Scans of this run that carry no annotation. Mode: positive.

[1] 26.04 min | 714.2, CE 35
(360.0 8); (560.9 13); (561.6 9); (643.5 19); (685.6 19); (690.9 9); (695.5 12); (697.1 100); (698.3 9)

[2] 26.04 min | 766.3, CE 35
(402.1 2); (533.1 3); (550.3 4); (551.2 16); (576.4 13); (577.2 22); (595.1 7); (608.2 15); (609.1 42); (673.6 5)
(690.4 8); (698.4 5); (706.1 8); (715.8 5); (716.4 14); (730.2 12); (734.1 100); (748.0 9)

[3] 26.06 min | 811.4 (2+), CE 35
(665.7 4); (666.5 13); (671.6 3); (680.2 38); (681.0 13); (722.8 12); (723.6 4); (728.0 6); (736.9 100); (738.0 3)
(788.5 18); (793.6 10); (995.5 3); (1066.6 6); (1164.5 9); (1165.5 15); (1166.5 5); (1222.5 7)

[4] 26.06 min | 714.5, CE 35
(288.9 5); (360.1 11); (396.3 7); (561.0 22); (619.8 5); (643.5 7); (669.9 5); (685.5 6); (688.9 7); (690.3 5)
(690.9 12); (692.9 5); (693.7 8); (695.4 29); (696.5 7); (697.1 100); (698.1 13); (698.9 7)

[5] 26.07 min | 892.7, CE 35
(747.3 13); (747.9 33); (748.8 12); (750.8 12); (764.6 15); (789.3 14); (796.6 23); (824.3 12); (836.3 24); (846.0 18)
(848.0 25); (852.1 29); (854.4 14); (856.5 30); (860.7 12); (869.0 53); (871.0 100); (876.7 54)

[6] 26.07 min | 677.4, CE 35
(267.5 2); (283.2 3); (285.2 20); (286.2 3); (375.2 7); (393.3 9); (411.2 100); (429.3 62); (452.3 3); (558.9 3)
(591.4 4); (597.1 4); (615.2 5); (627.2 3); (643.9 4); (645.1 10); (659.2 19); (662.3 4)

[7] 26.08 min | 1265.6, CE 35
(658.2 92); (685.2 41); (996.2 82); (1143.3 9); (1204.8 100); (1210.9 50); (1243.8 55)

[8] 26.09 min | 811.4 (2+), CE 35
(666.2 15); (666.9 5); (680.2 57); (681.0 17); (722.8 12); (728.0 5); (736.4 17); (737.0 100); (737.9 5); (788.5 20)
(793.7 12); (802.0 4); (1065.4 4); (1066.4 8); (1164.5 8); (1165.5 16); (1166.5 6); (1222.5 9)

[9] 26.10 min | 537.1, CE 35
(361.1 100)

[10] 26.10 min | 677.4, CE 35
(249.4 2); (253.4 2); (267.0 2); (285.2 14); (323.6 3); (365.2 3); (375.3 10); (393.4 15); (411.3 100); (429.3 66)
(564.3 3); (615.4 6); (641.4 8); (646.1 2); (659.1 16); (661.8 3)

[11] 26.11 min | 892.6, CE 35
(359.9 15); (747.5 18); (764.3 19); (847.8 31); (854.5 15); (856.6 29); (866.7 16); (868.8 55); (871.0 100); (875.9 13)
(878.6 15)

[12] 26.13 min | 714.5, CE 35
(360.0 18); (472.9 7); (490.1 5); (561.3 10); (632.2 7); (644.0 6); (658.6 7); (663.5 8); (678.5 14); (679.1 7)
(681.2 6); (689.9 10); (695.3 11); (697.1 100); (698.2 13); (700.1 8); (702.0 10); (703.6 7)

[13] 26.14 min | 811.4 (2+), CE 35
(666.2 13); (666.9 4); (680.2 64); (681.0 14); (722.8 11); (723.5 5); (728.0 7); (736.7 100); (737.5 30); (788.5 23)
(793.7 10); (1065.4 5); (1066.4 8); (1164.5 8); (1165.4 18); (1166.5 7); (1221.5 6); (1222.5 8)

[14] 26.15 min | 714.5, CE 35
(289.2 5); (360.1 14); (396.4 4); (473.0 5); (561.0 18); (561.9 4); (611.7 16); (643.7 18); (647.0 5); (652.1 5)
(663.1 5); (685.0 4); (685.7 19); (691.0 8); (695.4 16); (697.0 100); (698.2 9); (700.0 12)

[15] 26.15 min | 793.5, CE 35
(360.0 9); (689.4 7); (744.7 6); (747.4 7); (748.5 13); (751.0 21); (753.8 10); (759.6 11); (761.7 15); (764.6 7)
(766.8 8); (768.3 7); (771.4 9); (772.1 6); (772.9 9); (774.2 100); (775.1 13); (780.2 9)

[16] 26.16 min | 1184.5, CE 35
(791.4 9); (853.3 7); (958.4 19); (993.3 19); (1011.1 14); (1022.2 15); (1093.9 21); (1099.1 46); (1163.8 100); (1166.7 11)

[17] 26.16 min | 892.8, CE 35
(360.0 12); (747.8 31); (796.6 6); (801.6 8); (833.6 8); (837.3 6); (847.7 12); (854.6 14); (856.8 30); (860.8 11)
(861.7 7); (864.6 6); (866.7 11); (868.7 35); (869.3 22); (871.0 100); (871.6 19); (876.2 21)

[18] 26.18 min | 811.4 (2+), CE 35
(666.2 13); (666.9 5); (679.8 11); (680.5 62); (723.0 17); (728.0 5); (736.7 100); (737.4 32); (788.4 16); (789.0 4)
(793.6 11); (794.5 4); (1065.6 4); (1066.5 8); (1164.5 7); (1165.5 21); (1166.5 6); (1222.6 9)

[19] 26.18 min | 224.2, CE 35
(128.2 7); (154.3 7); (165.1 15); (166.2 3); (178.2 61); (180.4 6); (182.9 100); (192.1 3); (194.3 4); (195.4 6)
(196.1 17); (198.3 3); (199.2 4); (206.3 34); (207.5 31); (208.2 100); (210.2 7); (223.8 4)

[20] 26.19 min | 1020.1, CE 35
(796.5 30); (844.2 17); (860.5 22); (861.4 22); (876.2 22); (900.7 29); (950.3 20); (960.6 23); (968.6 36); (970.4 25)
(977.0 18); (978.7 100); (979.5 20); (983.9 19); (992.7 32); (994.7 37); (995.4 77); (999.6 29)

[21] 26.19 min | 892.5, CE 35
(360.1 21); (747.8 36); (764.2 18); (847.5 23); (856.5 25); (861.2 19); (861.9 15); (866.5 22); (869.0 29); (870.9 100)
(871.8 16)

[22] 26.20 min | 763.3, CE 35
(283.6 12); (521.0 23); (566.4 38); (627.6 57); (629.4 13); (646.9 21); (701.0 13); (713.3 23); (718.3 37); (727.5 29)
(734.3 14); (741.7 64); (744.7 38); (745.3 53); (745.9 100); (748.0 47); (751.9 40); (753.4 14)

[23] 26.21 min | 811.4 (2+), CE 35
(666.2 11); (666.8 4); (680.3 66); (722.7 13); (728.1 4); (736.3 13); (737.0 100); (737.9 4); (788.4 20); (793.6 8)
(1065.5 5); (1066.5 7); (1164.5 8); (1165.5 17); (1166.5 4); (1221.5 4); (1222.5 9); (1223.6 3)

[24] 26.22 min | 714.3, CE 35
(360.1 35); (474.0 11); (496.8 8); (526.1 8); (548.4 12); (560.9 21); (561.8 14); (623.9 8); (633.2 11); (643.8 27)
(683.0 19); (683.9 27); (685.5 38); (693.4 22); (695.2 46); (696.9 100); (697.9 22); (702.0 8)

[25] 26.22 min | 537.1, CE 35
(361.1 100)

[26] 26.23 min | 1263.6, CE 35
(382.2 86); (1042.5 34); (1068.6 100)

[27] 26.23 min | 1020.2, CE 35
(747.7 56); (764.1 20); (772.2 20); (897.1 31); (900.9 31); (956.2 36); (960.8 51); (961.5 21); (966.1 26); (968.4 27)
(976.4 21); (978.8 100); (984.3 38); (992.9 44); (995.4 88); (996.6 23); (999.0 31); (1001.4 34)

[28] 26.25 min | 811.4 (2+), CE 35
(666.3 10); (667.0 4); (680.2 39); (681.0 14); (722.7 10); (723.4 4); (728.1 7); (736.9 100); (737.9 3); (788.5 19)
(793.7 8); (1065.6 4); (1066.5 8); (1164.6 6); (1165.5 16); (1166.5 4); (1221.8 4); (1222.5 7)

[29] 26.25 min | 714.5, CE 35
(360.1 21); (561.0 21); (561.6 8); (643.6 18); (644.5 6); (653.1 5); (654.2 6); (678.4 6); (685.5 22); (686.5 7)
(689.3 9); (691.0 15); (691.7 11); (695.3 20); (697.0 100); (697.9 14); (698.8 8); (700.2 11)

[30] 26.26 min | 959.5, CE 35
(483.0 3); (515.3 3); (525.1 6); (557.0 10); (575.6 8); (603.3 7); (635.6 4); (691.4 6); (779.4 6); (797.2 100)
(798.4 9); (809.3 3); (839.0 4); (896.9 5); (923.1 39); (927.5 8); (941.2 5)

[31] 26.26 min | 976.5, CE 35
(379.0 20); (464.1 16); (553.2 11); (651.2 17); (694.0 21); (760.6 56); (800.3 19); (810.6 9); (814.4 12); (864.7 81)
(893.3 100); (920.8 15); (929.8 75); (931.4 9)

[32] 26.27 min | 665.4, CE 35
(242.0 26); (331.3 32); (345.1 31); (407.2 24); (423.1 23); (435.4 27); (453.1 31); (456.6 25); (471.2 100); (484.5 31)
(485.3 24); (489.1 22); (507.8 23); (554.3 63); (579.0 29); (628.8 34); (629.4 21); (647.1 41)

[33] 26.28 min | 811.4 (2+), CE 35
(666.2 14); (666.8 5); (680.2 53); (681.0 13); (722.7 13); (723.4 5); (728.0 4); (736.8 100); (737.4 32); (788.4 26)
(793.8 11); (995.4 4); (1065.4 5); (1066.5 8); (1164.6 9); (1165.5 18); (1166.5 7); (1222.4 8)

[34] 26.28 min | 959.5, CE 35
(393.2 10); (396.2 11); (531.3 20); (617.4 5); (635.2 62); (783.3 54); (797.4 100); (839.2 13); (841.2 11); (931.6 27)
(941.4 8)

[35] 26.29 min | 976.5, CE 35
(337.0 10); (410.2 5); (500.0 36); (533.9 63); (649.9 48); (652.0 18); (666.5 16); (800.1 20); (814.2 67); (832.4 100)
(846.8 14); (857.4 36); (869.8 15); (931.1 45); (932.4 14); (948.2 11); (958.3 25); (963.2 43)

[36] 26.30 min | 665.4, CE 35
(345.1 56); (407.6 26); (417.4 25); (425.2 37); (435.2 34); (452.9 56); (471.0 100); (471.6 24); (488.2 21); (489.0 21)
(572.3 21); (583.7 38); (605.1 54); (620.2 28); (628.9 62); (637.4 49); (647.1 41); (648.2 24)

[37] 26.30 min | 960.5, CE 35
(310.8 21); (354.0 38); (581.3 51); (690.5 100); (727.1 64); (758.4 17); (798.2 63); (942.3 46)

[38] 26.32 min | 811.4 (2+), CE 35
(666.1 13); (680.1 48); (680.8 10); (722.3 7); (723.1 11); (727.8 6); (736.6 100); (737.4 18); (788.2 15); (788.9 4)
(793.2 6); (793.9 4); (1065.5 6); (1066.5 5); (1164.5 14); (1165.5 12); (1221.5 7); (1222.5 5)

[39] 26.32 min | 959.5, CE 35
(293.4 11); (347.0 22); (356.3 30); (372.8 8); (384.9 7); (437.3 36); (761.4 25); (776.3 18); (783.2 22); (797.4 100)
(843.1 22); (941.4 23)

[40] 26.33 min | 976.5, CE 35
(313.0 9); (531.2 4); (734.7 20); (788.8 16); (799.8 13); (811.2 80); (812.5 18); (841.8 17); (899.6 9); (939.7 53)
(948.0 25); (948.6 26); (957.9 13); (960.0 38); (961.7 100)

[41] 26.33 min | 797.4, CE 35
(321.8 23); (468.3 27); (628.5 25); (640.1 49); (642.3 34); (658.5 33); (674.1 28); (693.3 19); (699.1 33); (700.9 21)
(735.2 27); (747.4 100); (750.2 31); (761.0 25); (765.0 64); (769.5 26); (779.2 89); (787.9 49)

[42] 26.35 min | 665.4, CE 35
(345.1 100); (361.2 36); (371.2 26); (435.4 30); (441.0 46); (444.3 34); (453.5 18); (471.3 28); (479.1 19); (497.5 10)
(503.2 19); (540.4 15); (552.2 13); (582.7 35); (603.3 9); (607.4 28); (647.1 60); (648.4 15)

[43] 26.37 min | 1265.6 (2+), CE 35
(1451.1 100); (1638.2 61)

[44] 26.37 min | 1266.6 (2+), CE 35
(833.6 15); (920.4 9); (1233.0 27); (1239.3 16); (1247.9 64); (1349.2 51); (1372.5 100); (1379.8 92); (1381.9 19); (1418.2 29)
(1432.0 13); (1443.6 58); (1462.8 55); (1572.0 27); (1631.9 30); (1707.1 70); (1714.1 13); (1959.2 56)

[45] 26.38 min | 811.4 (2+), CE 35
(666.2 20); (680.2 61); (680.9 16); (722.8 21); (723.7 5); (728.0 5); (736.7 100); (737.4 52); (788.3 22); (789.0 8)
(793.7 16); (994.6 5); (995.4 5); (1066.5 11); (1164.4 9); (1165.5 23); (1222.5 11); (1223.7 5)

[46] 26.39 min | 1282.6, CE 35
(598.1 100)

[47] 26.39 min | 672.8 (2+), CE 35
(308.1 55); (378.3 12); (441.4 15); (491.0 13); (510.1 48); (511.0 53); (517.6 100); (522.9 7); (541.3 60); (630.5 37)
(641.3 12); (654.6 75); (655.5 62)

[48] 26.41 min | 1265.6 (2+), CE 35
(932.5 100); (1029.5 30); (1206.7 56); (1408.4 54)

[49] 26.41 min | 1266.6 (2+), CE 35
(512.2 13); (577.1 14); (626.6 11); (774.9 20); (1063.7 32); (1124.5 21); (1165.6 60); (1232.3 100); (1238.9 18); (1315.5 8)
(1366.0 27); (1426.0 77); (1506.4 15); (1684.2 59); (1707.4 85); (1895.1 15)

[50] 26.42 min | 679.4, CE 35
(243.4 18); (275.3 20); (359.5 19); (398.7 15); (423.1 48); (439.3 33); (449.3 20); (457.2 49); (464.4 23); (484.6 28)
(503.1 49); (522.3 29); (564.9 13); (615.5 14); (647.1 100); (660.7 30); (661.4 46); (666.1 17)

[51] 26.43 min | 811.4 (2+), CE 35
(666.3 22); (680.2 52); (681.0 16); (722.8 16); (728.1 5); (736.8 100); (737.5 34); (788.5 21); (793.6 11); (794.4 3)
(995.5 6); (1065.5 3); (1066.4 7); (1164.6 10); (1165.5 14); (1166.6 7); (1221.8 3); (1222.5 8)

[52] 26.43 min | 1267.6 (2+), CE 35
(483.4 26); (493.4 29); (654.9 16); (874.0 26); (1189.6 52); (1334.8 51); (1445.3 100); (1502.7 38); (1614.9 9)

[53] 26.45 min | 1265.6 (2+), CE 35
(1448.1 50); (1448.9 100)

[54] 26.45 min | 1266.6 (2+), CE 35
(883.9 30); (1117.0 11); (1124.8 62); (1165.0 100); (1248.7 47); (1308.3 23); (1318.1 66); (1377.7 31); (1441.6 35); (1446.6 75)
(1448.5 60); (1509.6 95); (1549.0 23); (1636.9 16); (1642.4 66); (1750.2 59)

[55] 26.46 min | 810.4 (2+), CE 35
(666.2 17); (666.9 7); (680.3 74); (722.4 4); (723.1 17); (728.1 7); (736.7 100); (737.4 42); (788.4 22); (793.6 12)
(801.9 3); (1065.4 4); (1066.4 10); (1164.6 12); (1165.5 18); (1166.6 7); (1221.6 4); (1222.5 9)

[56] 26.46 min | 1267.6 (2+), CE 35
(548.2 5); (609.2 21); (940.4 5); (1183.0 32); (1184.2 7); (1475.1 21); (1482.7 23); (1493.1 18); (1644.7 82); (1666.9 3)
(1909.5 31); (1914.4 100)

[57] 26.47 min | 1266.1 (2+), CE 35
(754.4 22); (1131.6 8); (1136.2 16); (1172.6 9); (1191.6 53); (1231.3 11); (1244.1 100); (1310.4 75)

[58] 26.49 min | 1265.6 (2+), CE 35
(1056.7 10); (1095.9 18); (1369.8 100)

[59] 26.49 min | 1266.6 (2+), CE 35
(1072.2 7); (1208.7 7); (1322.8 12); (1421.2 69); (1449.8 6); (1455.7 26); (1505.8 12); (1552.1 25); (1574.2 55); (1981.7 100)

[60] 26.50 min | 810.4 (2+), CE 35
(665.8 5); (666.4 12); (680.2 47); (680.9 14); (722.7 15); (723.5 4); (728.0 6); (736.7 100); (737.5 29); (788.3 18)
(789.0 7); (793.7 10); (1066.4 6); (1164.6 12); (1165.5 16); (1166.6 7); (1221.7 5); (1222.6 9)

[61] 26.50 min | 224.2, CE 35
(178.0 3); (207.1 100); (208.1 7)

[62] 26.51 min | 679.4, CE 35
(317.4 5); (457.1 10); (484.5 10); (489.0 14); (490.0 9); (502.6 12); (508.3 9); (513.9 5); (517.3 10); (521.9 8)
(603.4 14); (615.8 7); (624.8 6); (629.3 5); (643.2 11); (647.1 100); (660.8 14); (662.5 9)

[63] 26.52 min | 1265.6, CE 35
(819.1 100)

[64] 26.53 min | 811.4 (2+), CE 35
(666.2 15); (666.9 5); (680.3 66); (681.0 16); (722.7 12); (723.5 5); (728.2 7); (736.7 100); (737.4 41); (788.4 25)
(793.3 7); (794.0 9); (1066.4 8); (1164.5 9); (1165.5 19); (1166.6 7); (1221.6 5); (1222.5 9)

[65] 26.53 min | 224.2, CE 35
(178.2 6); (207.1 100); (208.1 5)

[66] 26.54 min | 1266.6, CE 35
(407.1 6); (469.4 6); (650.0 14); (848.7 23); (994.8 6); (1088.7 7); (1107.9 100); (1134.0 26); (1249.9 13); (1252.1 88)

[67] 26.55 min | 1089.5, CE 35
(390.5 14); (396.5 13); (406.4 13); (554.3 16); (555.3 23); (572.5 14); (706.3 13); (717.5 18); (735.4 53); (851.0 13)
(926.0 17); (927.1 36); (937.3 19); (941.9 15); (952.8 100); (1066.1 24); (1070.8 67); (1073.7 59)

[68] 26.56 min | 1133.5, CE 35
(485.9 45); (602.1 100); (726.4 83); (873.4 83); (1115.3 81)

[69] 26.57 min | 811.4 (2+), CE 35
(665.8 4); (666.4 12); (680.2 37); (680.9 14); (722.9 13); (728.0 5); (736.9 100); (737.9 4); (788.2 11); (789.1 6)
(793.5 8); (995.3 3); (1065.4 3); (1066.4 7); (1164.6 7); (1165.5 13); (1166.6 7); (1222.4 9)

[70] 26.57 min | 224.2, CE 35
(178.1 8); (182.6 2); (183.2 3); (207.1 100); (208.1 10)

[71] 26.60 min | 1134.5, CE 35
(593.2 37); (910.1 100); (1116.7 33)

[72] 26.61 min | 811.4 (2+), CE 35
(665.8 4); (666.5 15); (680.3 74); (722.9 15); (728.2 4); (736.8 100); (737.5 34); (788.3 16); (789.0 6); (793.6 10)
(995.4 5); (1065.5 4); (1066.4 9); (1164.5 8); (1165.5 20); (1166.6 7); (1221.8 5); (1222.6 8)

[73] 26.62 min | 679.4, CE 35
(430.4 6); (464.4 9); (484.1 6); (484.9 8); (502.0 13); (508.2 12); (516.7 6); (547.8 17); (567.3 6); (587.2 8)
(592.9 9); (618.9 17); (635.1 8); (647.1 100); (656.3 15); (661.2 16); (662.4 8); (664.7 7)

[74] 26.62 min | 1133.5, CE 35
(1057.0 100); (1058.2 78)

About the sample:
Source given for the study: Spinacia oleracea
Mass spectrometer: LTQ-FT (Thermo Fisher Scientific)
Sample: tissue: leaf; organism: Spinacia oleracea; cultivar: Kurohaminstarland
Dataset: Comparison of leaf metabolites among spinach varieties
